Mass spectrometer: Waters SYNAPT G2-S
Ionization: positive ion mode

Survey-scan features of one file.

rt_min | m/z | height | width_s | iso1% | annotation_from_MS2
1.18 | 147.011 | 6.9e2 | 24 | - |
1.25 | 60.081 | 1.0e3 | 8 | - |
1.25 | 162.113 | 8.1e4 | 7 | 6 |
1.25 | 103.040 | 3.5e3 | 8 | - |
1.26 | 102.092 | 1.1e3 | 7 | - |
1.26 | 85.029 | 7.3e2 | 4 | - |
1.27 | 85.029 | 7.5e2 | 7 | - |
1.40 | 229.051 | 8.9e2 | 4 | - |
1.45 | 145.050 | 6.4e3 | 8 | - |
1.46 | 85.029 | 8.6e3 | 8 | - |
1.46 | 60.081 | 9.7e2 | 6 | 8 |
1.46 | 204.124 | 1.1e5 | 8 | 8 |
1.46 | 146.053 | 6.6e2 | 2 | - |
1.47 | 144.103 | 1.4e3 | 6 | 11 |
1.71 | 290.160 | 9.6e2 | 2 | - |
1.77 | 229.051 | 1.3e3 | 27 | - |
2.13 | 60.081 | 7.5e2 | 5 | - |
2.14 | 218.139 | 1.2e5 | 7 | 9 | C10H20NO4+
2.14 | 85.029 | 8.6e3 | 7 | - |
2.14 | 144.103 | 8.7e2 | 6 | - |
2.14 | 435.271 | 7.1e2 | 2 | - |
2.15 | 159.066 | 8.6e3 | 7 | 11 |
2.16 | 220.144 | 1.3e3 | 6 | - |
3.45 | 274.165 | 7.7e2 | 3 | - |
3.49 | 274.166 | 1.3e3 | 5 | - |
4.94 | 274.165 | 7.4e2 | 4 | - |
7.60 | 351.195 | 7.6e2 | 8 | - |
7.75 | 408.217 | 6.4e2 | 2 | - |
7.84 | 408.218 | 6.1e2 | 10 | - |
7.90 | 69.034 | 6.3e2 | 1 | - |
8.14 | 161.027 | 6.7e2 | 4 | - |
8.19 | 407.222 | 7.5e2 | 8 | - |
8.44 | 408.218 | 7.2e2 | 5 | - |
8.76 | 161.027 | 7.2e2 | 2 | - |
8.84 | 408.217 | 8.3e2 | 22 | - |
8.84 | 69.034 | 6.5e2 | 14 | - |
8.87 | 161.027 | 6.4e2 | 14 | - |
8.92 | 477.263 | 6.9e2 | 3 | 38 |
9.17 | 433.237 | 6.2e2 | 3 | - |
9.21 | 432.253 | 7.2e2 | 6 | - |
